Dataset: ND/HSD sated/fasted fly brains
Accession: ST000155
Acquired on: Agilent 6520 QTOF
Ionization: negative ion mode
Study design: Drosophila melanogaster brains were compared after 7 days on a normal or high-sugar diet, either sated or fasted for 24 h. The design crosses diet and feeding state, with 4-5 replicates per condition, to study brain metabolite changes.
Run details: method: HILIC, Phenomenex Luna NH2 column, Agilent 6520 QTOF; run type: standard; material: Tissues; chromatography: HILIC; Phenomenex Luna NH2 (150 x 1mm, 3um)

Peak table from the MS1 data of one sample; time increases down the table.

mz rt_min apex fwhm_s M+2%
204.966 12.82 1.3e3 19 -
254.904 12.82 1.1e3 11 -
152.937 12.82 1.0e3 93 -
208.935 12.82 7.0e2 43 -
246.897 12.83 1.1e3 8 -
124.963 12.83 1.0e3 42 -
354.859 12.83 6.5e2 20 -
214.933 12.87 9.1e2 40 -
180.939 12.87 7.3e2 10 -
177.982 12.87 6.5e2 19 -
198.908 12.87 6.5e2 22 -
328.980 12.87 6.3e2 14 -
285.102 12.88 7.8e2 11 -
258.923 12.90 6.8e2 6 -
285.098 12.90 5.8e2 17 -
216.921 12.95 6.9e2 13 -
176.929 12.97 1.2e3 16 -
270.934 12.97 8.9e2 7 -
217.002 12.97 7.7e2 40 -
247.046 12.97 7.5e2 19 -
192.903 12.98 6.9e2 6 -
195.936 13.02 6.3e2 11 -
352.861 13.05 7.3e2 16 -
152.937 13.05 5.9e2 19 -
254.905 13.07 9.5e2 15 -
276.941 13.07 9.4e2 13 -
156.984 13.07 9.2e2 8 -
114.925 13.08 6.7e2 11 -
220.942 13.08 5.6e2 10 -
314.923 13.10 7.2e2 34 -
192.900 13.12 5.7e2 8 -
196.900 13.13 6.3e2 11 -
388.815 13.13 5.6e2 26 -
350.863 13.15 5.4e2 6 -
193.052 13.18 6.9e2 18 -
270.935 13.20 6.3e2 7 -
230.918 13.22 7.9e2 18 -
233.047 13.22 6.9e2 9 -
208.068 13.23 7.4e2 11 -
217.005 13.23 6.8e2 17 -
352.866 13.23 5.9e2 8 -
163.024 13.25 1.1e3 9 -
177.989 13.25 5.5e2 14 -
246.897 13.27 7.5e2 8 -
276.941 13.27 6.5e2 30 -
283.264 13.28 1.1e3 51 -
210.919 13.28 9.1e2 12 -
336.899 13.28 8.0e2 29 -
233.043 13.28 7.3e2 13 -
115.077 13.28 5.5e2 38 -
152.940 13.32 9.5e2 10 -
254.902 13.32 6.8e2 9 -
253.017 13.32 5.9e2 33 -
150.935 13.32 5.8e2 13 -
270.881 13.33 9.5e2 17 -
163.025 13.35 1.3e3 8 -
214.926 13.37 7.8e2 11 -
176.928 13.38 1.2e3 64 -
230.913 13.38 5.6e2 6 -
217.000 13.40 5.9e2 9 -
984.000 13.43 5.8e2 34 -
364.888 13.45 6.1e2 29 -
352.861 13.48 7.6e2 45 -
114.926 13.48 7.1e2 22 -
208.934 13.57 9.0e2 30 -
216.920 13.57 7.5e2 8 -
230.918 13.57 6.9e2 20 -
217.004 13.58 8.2e2 27 -
246.899 13.58 6.6e2 22 -
156.987 13.60 1.1e3 32 -
285.098 13.60 6.9e2 36 -
310.898 13.63 9.3e2 18 -
254.903 13.63 7.7e2 8 -
152.937 13.63 7.6e2 23 -
253.018 13.65 5.5e2 6 -
198.961 13.68 9.4e2 6 -
270.930 13.68 7.7e2 4 -
192.955 13.72 8.6e2 34 -
691.975 13.73 1.2e3 12 -
283.261 13.73 6.2e2 5 -
212.911 13.73 6.0e2 17 -
120.037 13.73 5.8e2 28 -
234.921 13.75 1.2e3 27 -
186.972 13.75 6.0e2 19 -
137.935 13.75 5.6e2 27 -
247.046 13.77 8.4e2 6 -
193.053 13.77 6.8e2 16 -
294.891 13.77 6.7e2 10 -
198.964 13.78 7.5e2 14 -
258.920 13.82 1.2e3 52 -
370.864 13.82 6.9e2 4 -
270.880 13.83 1.2e3 41 -
214.926 13.87 9.9e2 13 -
287.911 13.87 5.8e2 19 -
165.032 13.87 5.5e2 22 -
199.169 13.92 5.5e2 21 -
330.903 13.95 6.2e2 8 -
274.881 14.00 5.9e2 19 -
233.045 14.03 7.5e2 19 -
370.865 14.03 6.4e2 9 -
188.938 14.05 8.0e2 18 -
794.005 14.05 6.9e2 4 -
152.934 14.05 6.2e2 22 -
120.038 14.05 5.8e2 17 -
247.044 14.07 7.7e2 26 -
254.903 14.07 7.1e2 14 -
208.069 14.07 6.1e2 32 -
366.886 14.08 6.0e2 7 -
287.911 14.08 5.9e2 13 -
176.047 14.10 7.2e2 13 -
293.893 14.12 6.1e2 9 -
214.918 14.13 9.1e2 9 -
285.101 14.13 6.5e2 8 -
150.938 14.17 7.2e2 30 -
336.897 14.18 1.3e3 46 -
115.075 14.20 5.8e2 12 -
294.886 14.20 5.4e2 6 -
212.917 14.22 7.0e2 12 -
192.953 14.22 6.6e2 14 -
254.956 14.25 1.2e3 15 -
254.903 14.27 6.5e2 11 -
230.914 14.28 5.8e2 15 -
150.942 14.32 9.1e2 20 -
270.930 14.32 7.6e2 13 -
272.882 14.33 5.7e2 8 -
310.902 14.35 1.3e3 7 -
352.858 14.38 7.8e2 23 -
193.051 14.38 6.1e2 33 -
188.903 14.42 7.7e2 18 -
208.070 14.42 6.3e2 7 -
254.898 14.42 5.6e2 8 -
247.046 14.45 8.7e2 13 -
121.029 14.45 7.3e2 124 -
156.987 14.48 1.3e3 64 -
249.029 14.48 6.2e2 7 -
212.911 14.50 1.2e3 22 -
294.891 14.50 8.2e2 19 -
248.871 14.50 7.6e2 23 -
188.938 14.52 6.5e2 7 -
199.168 14.52 5.6e2 5 -
214.920 14.53 9.6e2 8 -
283.264 14.55 9.0e2 78 -
233.046 14.55 6.2e2 13 -
366.883 14.55 5.6e2 25 -
247.040 14.57 1.1e3 14 -
352.854 14.57 9.2e2 15 -
287.911 14.57 6.8e2 30 -
192.955 14.58 9.0e2 17 -
235.180 14.58 8.1e2 109 -
248.874 14.58 7.1e2 8 -
880.021 14.60 1.3e3 108 -
140.937 14.60 5.5e2 27 -
310.901 14.62 1.4e3 7 -
195.050 14.62 1.0e3 23 -
192.951 14.62 7.6e2 8 -
330.902 14.63 7.3e2 23 -
220.887 14.65 1.0e3 41 -
176.930 14.65 7.9e2 24 -
173.076 14.65 5.6e2 36 -
230.911 14.67 5.5e2 13 -
248.870 14.72 5.8e2 5 -
294.887 14.73 7.0e2 8 -
274.882 14.73 6.9e2 15 -
270.883 14.75 1.4e3 12 -
188.902 14.75 8.0e2 26 -
156.991 14.77 9.8e2 7 -
208.070 14.77 6.4e2 17 -
176.928 14.80 6.4e2 30 -
312.896 14.82 6.0e2 7 -
996.004 14.83 1.0e3 10 -
294.889 14.83 6.4e2 8 -
176.044 14.85 9.9e2 47 -
235.181 14.85 5.7e2 8 -
217.003 14.87 9.7e2 112 -
192.953 14.87 8.4e2 9 -
984.000 14.87 5.5e2 44 -
956.973 14.92 9.4e2 87 -
214.918 14.97 1.3e3 33 -
199.169 14.98 5.6e2 31 -
192.956 15.00 8.5e2 10 -
188.902 15.02 7.5e2 26 -
325.017 15.03 8.3e2 19 -
248.868 15.03 8.0e2 16 -
364.891 15.07 1.4e3 18 -
287.909 15.08 8.5e2 16 -
366.883 15.08 8.4e2 7 -
270.883 15.10 1.4e3 9 -
312.897 15.10 6.3e2 16 -
114.926 15.12 1.4e3 123 -
212.909 15.13 9.5e2 17 -
274.880 15.15 7.5e2 32 -
156.987 15.17 8.7e2 28 -
137.936 15.17 6.3e2 29 -
254.960 15.20 9.7e2 15 -
335.900 15.20 5.8e2 24 -
287.913 15.22 7.5e2 8 -
283.263 15.25 6.4e2 7 -
325.019 15.30 6.8e2 13 -
254.960 15.32 6.4e2 13 -
1000.927 15.37 1.1e3 10 -
